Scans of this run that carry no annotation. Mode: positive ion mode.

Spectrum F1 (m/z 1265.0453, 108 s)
1151.7374 = 11 | 1107.7017 = 5 | 1094.6475 = 6 | 992.5905 = 7
973.7950 = 5 | 747.2816 = 12 | 646.0081 = 11 | 645.0059 = 14
644.9583 = 8 | 644.0095 = 100 | 416.0246 = 8 | 301.2170 = 8
223.1058 = 12

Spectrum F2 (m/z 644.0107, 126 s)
644.0185 = 100 | 641.0151 = 12 | 639.9532 = 8 | 624.0172 = 11
622.0174 = 7 | 604.0367 = 11 | 603.0250 = 18 | 602.0501 = 20
602.0154 = 10 | 583.0222 = 9 | 540.0038 = 12 | 536.8574 = 9
532.7467 = 13 | 520.0049 = 9 | 519.0032 = 7 | 511.8797 = 14
500.6860 = 6 | 485.8140 = 12 | 479.9886 = 5 | 460.9870 = 7
459.9015 = 11 | 453.9197 = 6 | 413.9922 = 18 | 371.9719 = 8
353.0124 = 9 | 310.1004 = 14 | 227.8795 = 6

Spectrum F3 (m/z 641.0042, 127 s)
625.2543 = 12 | 604.0259 = 8 | 603.0186 = 33 | 602.9583 = 8
602.0198 = 100 | 597.9812 = 11 | 582.0011 = 11 | 528.7685 = 11
518.0289 = 14 | 499.9919 = 8 | 492.7719 = 10 | 478.9840 = 9
477.9714 = 8 | 451.0392 = 11 | 448.8779 = 15 | 441.6963 = 7
379.9709 = 16 | 367.2258 = 11 | 366.8158 = 13 | 321.7568 = 14
254.0216 = 15

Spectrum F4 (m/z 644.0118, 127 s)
644.0032 = 100 | 619.9721 = 5 | 603.0072 = 12 | 602.0203 = 34
601.9758 = 10 | 601.8279 = 12 | 582.0112 = 8 | 562.0056 = 19
561.1086 = 8 | 523.1701 = 10 | 522.3795 = 5 | 520.0117 = 13
517.1636 = 10 | 480.8938 = 10 | 478.9850 = 6 | 455.9932 = 9
453.9930 = 13 | 329.9592 = 10 | 321.8240 = 10 | 307.9143 = 7
288.9443 = 16 | 280.9301 = 13 | 270.0023 = 5 | 234.0235 = 8
224.9572 = 15 | 176.0046 = 6

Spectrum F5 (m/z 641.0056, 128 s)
622.0403 = 14 | 603.0179 = 15 | 602.3078 = 6 | 602.0735 = 20
602.0248 = 100 | 601.9424 = 17 | 582.0029 = 11 | 545.6065 = 14
540.0144 = 6 | 518.0148 = 15 | 517.9581 = 12 | 517.7828 = 13
501.0995 = 11 | 455.9799 = 13 | 415.9796 = 18 | 393.9646 = 17
349.0089 = 20 | 344.8113 = 6 | 338.0066 = 20 | 254.9338 = 22

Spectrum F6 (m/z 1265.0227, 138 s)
1122.7286 = 7 | 1023.3433 = 11 | 1016.0471 = 5 | 919.7018 = 8
914.8740 = 7 | 840.6774 = 8 | 739.9355 = 11 | 653.6736 = 7
645.0101 = 74 | 644.0143 = 100 | 633.5267 = 9 | 580.6472 = 11
578.8904 = 14 | 450.0471 = 6 | 285.0939 = 17

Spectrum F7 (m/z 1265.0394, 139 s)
1247.6927 = 7 | 1198.0649 = 5 | 1098.6158 = 5 | 1092.3861 = 4
881.6558 = 5 | 858.5424 = 9 | 841.7054 = 11 | 753.6716 = 9
686.4504 = 14 | 645.0192 = 21 | 644.0089 = 100 | 621.2438 = 9
599.0787 = 5 | 590.1244 = 8 | 552.3810 = 12 | 474.1418 = 12
189.1846 = 7 | 176.0747 = 13

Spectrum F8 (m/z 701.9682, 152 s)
676.3154 = 21 | 650.0659 = 6 | 645.0096 = 18 | 644.0114 = 100
602.0334 = 21 | 601.9945 = 9 | 597.9420 = 10 | 595.6738 = 13
583.9666 = 14 | 582.0037 = 20 | 579.7916 = 9 | 573.9491 = 11
543.0201 = 15 | 516.7058 = 9 | 494.7791 = 14 | 481.3275 = 7
477.9459 = 12 | 465.5306 = 11 | 465.1547 = 8 | 460.8540 = 10
426.1470 = 10 | 421.8706 = 6 | 364.0685 = 10 | 322.1465 = 7
299.1473 = 15 | 296.0897 = 13 | 235.9100 = 11 | 188.1013 = 10
98.9128 = 13

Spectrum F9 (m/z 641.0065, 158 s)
640.9984 = 39 | 622.1851 = 7 | 620.9529 = 5 | 617.9549 = 5
604.0183 = 10 | 603.0167 = 8 | 602.7350 = 5 | 602.0219 = 100
583.0226 = 4 | 582.0103 = 8 | 566.3472 = 7 | 562.0146 = 6
554.5559 = 7 | 541.6839 = 9 | 539.9171 = 6 | 535.2209 = 13
518.0018 = 6 | 517.2254 = 8 | 509.7324 = 8 | 497.9456 = 10
480.9004 = 9 | 477.9636 = 5 | 445.9327 = 9 | 422.4013 = 4
410.9887 = 8 | 371.2050 = 6 | 254.1116 = 12 | 213.0954 = 10
185.0866 = 11 | 182.1177 = 5 | 120.9910 = 15

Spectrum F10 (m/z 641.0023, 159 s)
641.0039 = 26 | 636.9642 = 5 | 631.9930 = 11 | 631.0132 = 12
617.7839 = 11 | 612.8483 = 9 | 604.2264 = 10 | 603.0222 = 31
602.0221 = 100 | 600.2125 = 11 | 595.7033 = 12 | 582.0107 = 7
573.1597 = 6 | 563.2639 = 8 | 554.2377 = 9 | 552.6566 = 10
540.0151 = 11 | 537.8088 = 8 | 520.0015 = 5 | 507.9902 = 11
488.2964 = 8 | 478.9520 = 6 | 462.8086 = 11 | 436.9317 = 12
405.8473 = 9 | 403.1194 = 12 | 312.2243 = 13 | 216.1315 = 11
191.9527 = 16 | 129.1042 = 7

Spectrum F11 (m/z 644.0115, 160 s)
641.8417 = 13 | 640.9948 = 22 | 622.0609 = 15 | 622.0151 = 10
620.6970 = 12 | 618.2671 = 9 | 617.9739 = 48 | 610.7993 = 17
603.0179 = 16 | 602.1142 = 10 | 602.0276 = 100 | 562.0322 = 21
539.9991 = 24 | 538.0059 = 15 | 528.2278 = 16 | 524.8929 = 15
518.2540 = 18 | 498.9826 = 25 | 497.9726 = 15 | 476.9844 = 15
456.0033 = 29 | 442.8241 = 21 | 429.2400 = 32 | 421.9723 = 18
391.9535 = 21 | 377.1715 = 27 | 353.1587 = 24 | 248.9839 = 17
242.1159 = 26 | 202.0798 = 21

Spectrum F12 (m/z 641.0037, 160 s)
639.2880 = 10 | 632.3248 = 11 | 609.9583 = 4 | 603.0300 = 16
602.6638 = 4 | 602.0251 = 100 | 593.9933 = 8 | 582.0371 = 17
572.1682 = 7 | 562.0027 = 4 | 532.8344 = 9 | 511.2581 = 7
478.7770 = 7 | 477.0032 = 10 | 465.2891 = 8 | 460.8786 = 9
443.9207 = 4 | 410.3356 = 8 | 381.2039 = 13 | 367.0808 = 7
339.0040 = 9 | 323.2197 = 11 | 260.8543 = 11 | 244.1411 = 9
211.0962 = 7 | 186.8756 = 6

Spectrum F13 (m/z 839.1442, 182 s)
832.9975 = 3 | 822.2903 = 3 | 817.2485 = 3 | 805.2958 = 3
778.7252 = 5 | 778.2670 = 4 | 743.1931 = 4 | 735.1276 = 7
714.9868 = 7 | 713.9531 = 6 | 697.9534 = 3 | 668.7485 = 4
653.2505 = 6 | 647.0519 = 3 | 644.0119 = 18 | 632.0561 = 4
626.5270 = 4 | 624.7212 = 5 | 623.0346 = 4 | 599.9803 = 7
569.5767 = 5 | 561.9830 = 4 | 554.1957 = 5 | 539.0950 = 6
530.6531 = 5 | 524.2903 = 4 | 493.1164 = 5 | 401.1614 = 7
300.9880 = 4 | 237.1372 = 6 | 237.1147 = 4 | 219.1146 = 20
218.1156 = 100 | 218.0862 = 4 | 185.0587 = 4 | 165.0801 = 4

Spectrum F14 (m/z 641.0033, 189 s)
641.0016 = 19 | 630.9974 = 15 | 622.0605 = 5 | 621.9462 = 7
617.9495 = 5 | 609.2706 = 14 | 603.0297 = 30 | 602.0239 = 100
582.0173 = 5 | 571.2487 = 9 | 554.4278 = 10 | 552.1657 = 8
551.1621 = 11 | 542.0116 = 7 | 539.9935 = 6 | 522.9540 = 7
501.1823 = 6 | 489.7069 = 8 | 463.1862 = 9 | 456.9877 = 5
455.9963 = 10 | 455.0364 = 9 | 424.0269 = 6 | 411.8994 = 7
382.2646 = 12 | 352.9817 = 4 | 315.0495 = 10 | 305.0327 = 4
238.0770 = 7 | 233.0656 = 6 | 230.8699 = 9 | 217.1163 = 7
187.0740 = 15 | 170.0439 = 18 | 96.0793 = 9

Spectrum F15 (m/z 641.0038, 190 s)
640.9986 = 19 | 632.6575 = 12 | 622.2753 = 12 | 621.3992 = 10
603.2985 = 7 | 603.0079 = 18 | 602.0873 = 11 | 602.0193 = 100
600.9653 = 8 | 600.8928 = 7 | 583.0420 = 8 | 582.1253 = 8
582.0195 = 9 | 562.7552 = 12 | 538.0084 = 11 | 499.0320 = 11
481.3067 = 11 | 470.2057 = 8 | 459.9799 = 7 | 450.9230 = 7
422.7350 = 8 | 394.9948 = 12 | 394.1306 = 9 | 337.1112 = 10
332.9366 = 11 | 326.7010 = 9 | 323.2154 = 12 | 319.0919 = 11
313.0537 = 14 | 291.1148 = 8 | 290.9958 = 7 | 272.9750 = 14
266.9128 = 9 | 251.1039 = 10 | 166.0523 = 10 | 120.0479 = 14

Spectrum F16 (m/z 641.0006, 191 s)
638.0916 = 12 | 637.9653 = 9 | 635.7975 = 12 | 622.0282 = 12
613.3131 = 6 | 603.0363 = 11 | 602.0219 = 100 | 582.0094 = 18
571.2332 = 9 | 556.2290 = 11 | 541.0256 = 10 | 540.0112 = 9
523.3182 = 7 | 517.9925 = 12 | 517.8600 = 8 | 483.0146 = 10
481.8285 = 8 | 480.8572 = 10 | 471.7783 = 7 | 470.9563 = 10
458.7718 = 6 | 455.9810 = 7 | 455.9345 = 9 | 432.2187 = 8
385.1474 = 6 | 361.1797 = 7 | 357.1106 = 10 | 350.0928 = 7
335.0674 = 9 | 330.9883 = 24 | 303.0847 = 6 | 229.1222 = 8
120.0887 = 11

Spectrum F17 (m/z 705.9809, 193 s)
705.9806 = 13 | 685.9944 = 15 | 645.0017 = 9 | 644.0105 = 100
636.2129 = 9 | 634.8022 = 14 | 622.0236 = 16 | 602.0174 = 25
601.8956 = 8 | 598.3977 = 9 | 582.3195 = 9 | 582.0107 = 13
578.7879 = 12 | 561.7167 = 12 | 540.0121 = 11 | 531.9991 = 7
524.0547 = 10 | 511.2315 = 16 | 496.2061 = 17 | 464.1677 = 14
458.6926 = 16 | 444.7235 = 10 | 416.0103 = 13 | 406.2076 = 14
401.0826 = 14 | 384.1309 = 12 | 324.2154 = 14 | 314.1267 = 12
301.0766 = 10 | 268.9206 = 14 | 263.1251 = 9 | 244.0943 = 11
223.1030 = 18 | 201.1249 = 11 | 199.0650 = 10 | 185.0869 = 15

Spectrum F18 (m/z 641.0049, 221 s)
638.1808 = 14 | 631.0078 = 18 | 627.2540 = 14 | 616.9940 = 13
604.0326 = 16 | 603.9825 = 18 | 603.0156 = 28 | 602.5017 = 9
602.0181 = 100 | 583.0638 = 8 | 582.0171 = 27 | 581.9664 = 10
558.8191 = 12 | 538.0069 = 19 | 524.2499 = 11 | 514.9435 = 10
510.9872 = 17 | 507.7801 = 14 | 489.1900 = 20 | 455.9751 = 11
422.8532 = 9 | 399.2544 = 7 | 385.8069 = 15 | 347.2560 = 14
265.1502 = 10 | 264.1280 = 16 | 217.0514 = 16 | 171.0925 = 11
148.0566 = 11 | 143.1150 = 13

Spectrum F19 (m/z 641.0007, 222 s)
641.0093 = 44 | 630.9814 = 11 | 622.0458 = 11 | 603.0346 = 10
602.1005 = 8 | 602.0327 = 100 | 597.2288 = 8 | 582.0026 = 8
565.0262 = 13 | 560.3567 = 15 | 542.0653 = 8 | 540.0156 = 16
528.8472 = 11 | 518.0104 = 15 | 501.2288 = 11 | 493.1696 = 9
466.9706 = 11 | 462.8937 = 9 | 456.0337 = 10 | 395.9656 = 14
394.0256 = 12 | 392.1234 = 9 | 382.9580 = 11 | 375.0249 = 9
351.9759 = 10 | 341.2597 = 13 | 339.1640 = 14 | 318.0244 = 12
298.1373 = 12 | 286.8087 = 9 | 261.1458 = 14 | 243.1421 = 13
242.1554 = 13 | 184.1143 = 16 | 157.1301 = 12 | 151.0491 = 14

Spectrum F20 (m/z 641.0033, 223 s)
641.0020 = 6 | 637.9769 = 9 | 618.0262 = 13 | 617.9291 = 7
603.0157 = 16 | 602.2850 = 11 | 602.1606 = 9 | 602.0209 = 100
601.9417 = 6 | 600.2396 = 6 | 582.0160 = 9 | 579.9493 = 11
562.0040 = 6 | 540.0014 = 18 | 537.9905 = 9 | 521.9799 = 7
492.9426 = 13 | 456.0043 = 7 | 441.3176 = 6 | 435.9742 = 8
430.2655 = 7 | 412.8142 = 7 | 393.9753 = 10 | 391.9818 = 8
360.7501 = 15 | 357.0725 = 12 | 354.0062 = 10 | 290.9272 = 11
269.1294 = 5 | 256.0935 = 11 | 247.1628 = 13 | 215.1363 = 11
203.0703 = 9 | 202.0633 = 7 | 165.1106 = 12 | 109.0997 = 13

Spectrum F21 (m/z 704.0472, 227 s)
700.4056 = 16 | 678.0123 = 10 | 645.0259 = 11 | 644.0038 = 100
642.1593 = 15 | 639.3482 = 9 | 622.0312 = 19 | 602.9976 = 13
602.0677 = 13 | 602.0238 = 11 | 570.9804 = 13 | 569.0073 = 9
559.9866 = 9 | 556.1165 = 11 | 553.1630 = 12 | 538.2809 = 12
518.0174 = 10 | 458.7448 = 12 | 456.9323 = 11 | 456.7072 = 9
441.1161 = 12 | 383.0100 = 18 | 378.8694 = 16 | 371.0572 = 14
354.0548 = 13 | 346.9776 = 13 | 339.1931 = 15 | 332.0342 = 9
320.0446 = 13 | 279.1537 = 9 | 279.0591 = 10 | 250.9301 = 10
243.1673 = 13 | 242.1017 = 9 | 150.8958 = 14 | 136.0748 = 12

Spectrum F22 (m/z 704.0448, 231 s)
696.3860 = 13 | 695.9485 = 7 | 680.0101 = 10 | 679.9642 = 7
668.3726 = 11 | 664.6362 = 6 | 646.0226 = 9 | 645.0115 = 14
644.0068 = 100 | 626.8830 = 11 | 622.0113 = 8 | 604.0316 = 6
602.0294 = 22 | 583.0135 = 11 | 565.7914 = 17 | 561.1051 = 7
555.9415 = 7 | 532.7245 = 12 | 521.9943 = 16 | 506.2122 = 8
501.7285 = 8 | 486.0710 = 6 | 439.8027 = 8 | 428.2482 = 8
421.1719 = 6 | 398.1768 = 6 | 396.9073 = 10 | 392.9207 = 6
365.1281 = 7 | 346.0768 = 9 | 344.9611 = 14 | 342.1273 = 9
326.0739 = 12 | 300.1546 = 7 | 232.9352 = 9 | 185.1269 = 13

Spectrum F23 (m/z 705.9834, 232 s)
689.4020 = 6 | 688.7751 = 13 | 682.5039 = 15 | 672.9503 = 15
666.9539 = 14 | 653.3741 = 11 | 645.0039 = 26 | 644.0025 = 100
623.9672 = 10 | 622.0272 = 6 | 602.0263 = 35 | 549.6538 = 9
538.7832 = 9 | 538.6105 = 15 | 522.9710 = 15 | 490.0737 = 16
478.9979 = 10 | 425.2039 = 10 | 399.2230 = 7 | 368.8715 = 11
364.0220 = 27 | 346.8360 = 13 | 343.1356 = 9 | 325.1270 = 10
320.9367 = 11 | 310.1406 = 10 | 299.1473 = 13 | 289.9367 = 10
244.1620 = 11 | 204.9344 = 11 | 139.0108 = 28 | 110.0624 = 14

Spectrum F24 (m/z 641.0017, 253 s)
641.0086 = 5 | 615.0455 = 10 | 609.1635 = 17 | 603.0949 = 15
603.0276 = 6 | 602.0218 = 100 | 601.4051 = 11 | 583.2875 = 8
556.9717 = 9 | 546.0923 = 13 | 541.9847 = 13 | 530.8719 = 14
521.3089 = 16 | 520.0040 = 14 | 518.4915 = 13 | 517.9939 = 16
475.9677 = 9 | 461.0505 = 11 | 456.9823 = 7 | 386.8896 = 10
368.1207 = 8 | 367.1620 = 8 | 350.0339 = 19 | 341.0233 = 12
334.8524 = 20 | 326.3096 = 14 | 299.7975 = 8 | 248.0435 = 15
247.1027 = 6 | 224.9380 = 13 | 181.0572 = 18 | 177.0875 = 12

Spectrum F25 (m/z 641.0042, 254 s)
622.0184 = 9 | 603.1605 = 14 | 603.0064 = 19 | 602.1356 = 17
602.0220 = 100 | 601.9149 = 11 | 583.9965 = 13 | 583.0886 = 12
582.0231 = 36 | 571.2287 = 16 | 540.0151 = 24 | 518.0251 = 11
496.8724 = 17 | 496.7060 = 15 | 477.0502 = 14 | 471.2190 = 14
455.9791 = 15 | 434.8615 = 12 | 430.9866 = 11 | 430.9422 = 10
430.8173 = 12 | 394.9477 = 9 | 382.8923 = 13 | 352.9617 = 21
348.9096 = 11 | 340.1280 = 10 | 336.9492 = 14 | 334.0084 = 12
329.6764 = 23 | 319.0002 = 24 | 297.0581 = 15 | 284.9706 = 15
270.9273 = 19 | 242.2846 = 16 | 230.8876 = 20 | 206.0157 = 12

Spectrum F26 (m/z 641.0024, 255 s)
637.9646 = 11 | 619.0908 = 19 | 603.0410 = 41 | 602.0166 = 100
599.9536 = 9 | 596.9766 = 13 | 583.1881 = 15 | 582.9516 = 27
582.0273 = 18 | 551.3856 = 14 | 544.2535 = 15 | 542.0089 = 20
540.0175 = 14 | 539.0423 = 16 | 535.0764 = 13 | 520.0002 = 19
511.0076 = 11 | 493.2866 = 18 | 442.8310 = 15 | 432.1274 = 15
424.9218 = 15 | 419.2567 = 17 | 378.2661 = 15 | 373.2101 = 23
365.0975 = 12 | 328.9955 = 20 | 319.2568 = 20 | 307.0059 = 16
255.0939 = 27 | 252.1033 = 20 | 236.0372 = 21 | 208.9157 = 13
185.1134 = 32 | 161.0979 = 23 | 123.9911 = 12

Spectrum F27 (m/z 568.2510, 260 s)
552.2735 = 17 | 490.0344 = 17 | 455.1824 = 14 | 406.0294 = 16
391.0265 = 16 | 385.2407 = 21 | 383.2346 = 23 | 351.2144 = 38
318.7724 = 14 | 306.1880 = 18 | 300.0725 = 16 | 278.1850 = 34
277.2706 = 14 | 277.1906 = 72 | 249.1830 = 30 | 241.1450 = 14
231.1756 = 40 | 223.0468 = 17 | 213.1625 = 33 | 208.0640 = 14
199.2373 = 16 | 180.1019 = 14 | 175.0977 = 14 | 173.0964 = 20
173.0299 = 16 | 163.1135 = 27 | 151.0760 = 14 | 149.1324 = 19
147.1188 = 29 | 139.0631 = 17 | 138.0656 = 14 | 137.0613 = 100
135.0912 = 23 | 125.0602 = 21 | 113.0622 = 16 | 111.0365 = 17

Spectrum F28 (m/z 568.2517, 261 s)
553.1396 = 15 | 475.9879 = 17 | 429.2125 = 16 | 422.8320 = 13
394.9492 = 14 | 383.2561 = 19 | 352.2140 = 13 | 351.2226 = 24
278.1797 = 21 | 277.2091 = 16 | 277.1732 = 100 | 275.0923 = 13
249.1851 = 14 | 249.1329 = 16 | 246.9975 = 17 | 245.0457 = 16
232.9302 = 14 | 232.1803 = 14 | 231.1856 = 14 | 224.1641 = 15
221.1958 = 18 | 217.1122 = 17 | 213.1607 = 12 | 206.8787 = 12
203.1777 = 12 | 184.9674 = 11 | 178.8948 = 15 | 177.1332 = 16
165.1037 = 14 | 137.0551 = 15 | 135.0835 = 18 | 133.0616 = 13
130.9994 = 14 | 115.9573 = 23 | 101.1077 = 20 | 99.9868 = 17

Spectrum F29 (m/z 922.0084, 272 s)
922.0102 = 100 | 920.5059 = 11 | 919.2854 = 10 | 916.6501 = 9
870.8951 = 15 | 846.8988 = 11 | 828.0471 = 13 | 823.9297 = 10
790.9372 = 9 | 775.9023 = 11 | 773.0022 = 19 | 716.7468 = 10
683.3818 = 14 | 681.8343 = 10 | 668.9053 = 10 | 622.0278 = 12
613.1082 = 12 | 596.9511 = 13 | 564.7938 = 13 | 543.1071 = 16
506.9282 = 10 | 486.2194 = 13 | 452.9456 = 15 | 448.9759 = 10
414.1605 = 12 | 353.0051 = 14 | 315.1267 = 12 | 312.0656 = 16
305.1313 = 9 | 302.1439 = 9 | 301.1265 = 10 | 291.1567 = 11
243.1257 = 15 | 242.7837 = 9 | 231.0467 = 13 | 173.0997 = 24

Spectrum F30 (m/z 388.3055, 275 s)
388.3060 = 100 | 385.0005 = 13 | 371.2307 = 7 | 367.0677 = 8
360.1689 = 9 | 354.1188 = 12 | 313.0487 = 9 | 311.2590 = 4
311.2143 = 8 | 309.1720 = 11 | 290.9971 = 12 | 289.0540 = 13
279.0873 = 6 | 277.1814 = 21 | 264.9591 = 6 | 262.9162 = 11
255.1729 = 11 | 244.9008 = 13 | 210.1054 = 13 | 209.1853 = 12
177.0254 = 8 | 176.1531 = 11 | 170.8626 = 12 | 144.0659 = 9
121.0943 = 4 | 111.0866 = 19

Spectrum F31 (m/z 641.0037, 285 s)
641.0117 = 35 | 622.2061 = 21 | 622.0711 = 24 | 603.0391 = 43
602.0758 = 17 | 602.0228 = 100 | 599.9573 = 23 | 591.9746 = 20
559.0006 = 23 | 552.0208 = 21 | 547.0999 = 18 | 543.1881 = 22
539.9981 = 25 | 535.6365 = 32 | 527.2680 = 22 | 470.2043 = 21
460.1951 = 18 | 455.7103 = 34 | 450.9366 = 32 | 435.9851 = 24
391.0565 = 19 | 375.1333 = 18 | 365.8958 = 27 | 363.1309 = 20
363.0002 = 29 | 357.9399 = 20 | 355.0443 = 21 | 351.1579 = 25
327.1677 = 22 | 279.1426 = 23 | 266.8793 = 35 | 256.0641 = 28
218.8598 = 22 | 182.0885 = 16 | 138.0852 = 23 | 117.9978 = 23

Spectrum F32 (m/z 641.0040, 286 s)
641.0077 = 36 | 604.0360 = 11 | 603.0244 = 16 | 602.0223 = 100
598.2934 = 12 | 592.9749 = 15 | 579.2291 = 22 | 568.1006 = 15
566.8943 = 16 | 559.1873 = 15 | 554.0670 = 14 | 540.0258 = 15
538.9857 = 14 | 526.0625 = 19 | 520.2404 = 12 | 500.0117 = 15
477.0189 = 14 | 450.6769 = 16 | 443.1793 = 23 | 435.9818 = 11
431.9201 = 13 | 428.1309 = 12 | 421.0600 = 19 | 411.0932 = 17
405.2291 = 12 | 391.0388 = 11 | 355.2295 = 11 | 348.9958 = 22
347.2965 = 17 | 291.8415 = 22 | 247.0920 = 13 | 241.1375 = 13
202.0512 = 18 | 201.1059 = 11 | 153.0978 = 17 | 133.0657 = 25

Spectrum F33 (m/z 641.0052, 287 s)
638.3483 = 23 | 637.9367 = 13 | 630.9818 = 13 | 610.3216 = 9
603.0280 = 34 | 602.0192 = 100 | 581.0468 = 11 | 580.7766 = 9
539.9963 = 16 | 537.0258 = 10 | 534.9489 = 9 | 528.2411 = 15
518.0210 = 14 | 515.0124 = 12 | 483.1678 = 11 | 475.9758 = 10
460.8982 = 20 | 455.9655 = 10 | 454.1286 = 12 | 417.2670 = 10
411.1479 = 10 | 399.1618 = 19 | 399.0096 = 10 | 397.0518 = 16
370.7073 = 12 | 341.2296 = 16 | 341.0034 = 15 | 330.9950 = 12
324.9389 = 15 | 313.1370 = 11 | 285.1406 = 12 | 267.1107 = 12
266.9252 = 9 | 258.8808 = 19 | 246.0117 = 10 | 185.0220 = 12

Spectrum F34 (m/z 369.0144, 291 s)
359.1684 = 39 | 358.1763 = 53 | 334.8585 = 68 | 327.0863 = 66
313.8069 = 29 | 313.7726 = 75 | 311.2024 = 100 | 299.8348 = 23
298.9873 = 32 | 297.9939 = 56 | 289.9849 = 64 | 261.1243 = 42
247.9525 = 22 | 242.9046 = 35 | 237.1097 = 76 | 225.1349 = 66
202.1106 = 59 | 193.0840 = 76 | 159.0799 = 79

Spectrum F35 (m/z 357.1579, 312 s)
357.1557 = 45 | 333.1804 = 13 | 327.1366 = 18 | 323.1312 = 12
315.1624 = 21 | 311.0649 = 25 | 297.2184 = 19 | 293.0562 = 57
289.9130 = 15 | 278.9968 = 12 | 276.1291 = 44 | 260.1111 = 18
259.0656 = 21 | 234.0343 = 13 | 233.0329 = 13 | 228.0565 = 48
227.0309 = 14 | 207.1061 = 12 | 207.0248 = 12 | 203.0208 = 17
202.1085 = 13 | 195.1198 = 19 | 194.1021 = 15 | 191.0356 = 17
190.1745 = 22 | 182.0334 = 16 | 171.0103 = 12 | 167.0196 = 19
161.1351 = 17 | 158.9936 = 14 | 156.0377 = 100 | 147.0721 = 21
147.0297 = 32 | 146.0262 = 36 | 131.0092 = 19 | 107.0262 = 18

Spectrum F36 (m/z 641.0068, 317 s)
639.2946 = 18 | 633.3534 = 11 | 622.0178 = 10 | 617.9767 = 10
614.6143 = 20 | 607.3623 = 12 | 603.0332 = 15 | 602.0244 = 100
601.9429 = 14 | 600.2667 = 13 | 585.1398 = 14 | 577.1997 = 12
563.1491 = 15 | 558.2266 = 9 | 524.3204 = 11 | 517.0150 = 14
510.9735 = 7 | 497.9954 = 12 | 465.1197 = 9 | 401.1820 = 11
374.1415 = 22 | 371.9747 = 10 | 340.1160 = 19 | 314.2051 = 12
286.1916 = 13 | 242.1512 = 18 | 211.2008 = 15 | 191.1372 = 18
169.1008 = 12 | 131.0833 = 22 | 115.0796 = 25

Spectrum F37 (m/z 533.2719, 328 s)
533.2740 = 100 | 519.9996 = 1 | 513.2800 = 2 | 470.7720 = 1
449.2566 = 1 | 401.0803 = 1 | 387.0203 = 1 | 371.2559 = 2
371.2238 = 3 | 371.1907 = 1 | 371.1666 = 1 | 355.2479 = 1
320.2183 = 2 | 313.1425 = 1 | 303.1499 = 2 | 296.9933 = 2
282.7789 = 1 | 277.0920 = 1 | 275.1369 = 2 | 267.1390 = 1
260.0833 = 1 | 260.0578 = 1 | 259.0844 = 3 | 256.9383 = 2
239.1800 = 1 | 201.0342 = 2 | 199.1523 = 2 | 185.0329 = 1
174.1329 = 2 | 170.9971 = 2 | 156.0783 = 2 | 149.0114 = 3
144.0975 = 2 | 137.1015 = 1 | 119.0856 = 1 | 107.0829 = 1

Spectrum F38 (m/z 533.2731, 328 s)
533.2765 = 100 | 493.1444 = 3 | 402.0663 = 2 | 388.0771 = 4
387.8769 = 2 | 385.2073 = 2 | 385.0477 = 2 | 374.3144 = 2
371.2114 = 3 | 368.8024 = 2 | 340.2854 = 3 | 337.2176 = 2
331.2041 = 2 | 313.1503 = 2 | 311.0364 = 3 | 309.1807 = 2
309.0182 = 3 | 287.2055 = 1 | 278.9928 = 2 | 278.8647 = 3
265.0914 = 3 | 240.0493 = 3 | 221.0531 = 2 | 204.0570 = 2
203.0565 = 6 | 196.0387 = 4 | 179.1470 = 4 | 167.0285 = 3
138.0894 = 4

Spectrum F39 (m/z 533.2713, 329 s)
533.2712 = 100 | 428.8900 = 6 | 410.3152 = 13 | 409.1085 = 6
388.9920 = 7 | 386.0124 = 9 | 371.2637 = 15 | 304.0033 = 14
296.9972 = 17 | 282.2698 = 8 | 267.1271 = 16 | 250.9416 = 15
245.0848 = 14 | 243.9383 = 10 | 235.0569 = 12 | 233.1585 = 14
161.0098 = 8

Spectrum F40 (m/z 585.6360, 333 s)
567.0237 = 13 | 562.3073 = 20 | 559.0485 = 14 | 559.0042 = 15
558.0212 = 100 | 422.1425 = 21 | 421.1734 = 24 | 420.7630 = 17
413.3044 = 12 | 401.1011 = 11 | 367.3069 = 12 | 365.2729 = 14
362.9094 = 13 | 326.2684 = 21 | 315.1677 = 11 | 313.1462 = 20
311.0722 = 29 | 299.8000 = 12 | 293.0572 = 40 | 293.0095 = 15
292.0301 = 18 | 276.1263 = 23 | 275.1223 = 42 | 275.0443 = 23
262.9296 = 10 | 242.0473 = 17 | 237.0294 = 12 | 234.0866 = 23
211.0689 = 16 | 207.1750 = 12 | 207.1374 = 18 | 194.1259 = 19
177.0130 = 12 | 176.9889 = 14 | 169.0646 = 14 | 161.1323 = 20

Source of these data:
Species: Oculina patagonica
MS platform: maXis
Run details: material: coral tissue; setting: 20 °C; method: C18 reversed phase, ESI positive, maXis Q-TOF; treatment: infected with both Vibrio species
Data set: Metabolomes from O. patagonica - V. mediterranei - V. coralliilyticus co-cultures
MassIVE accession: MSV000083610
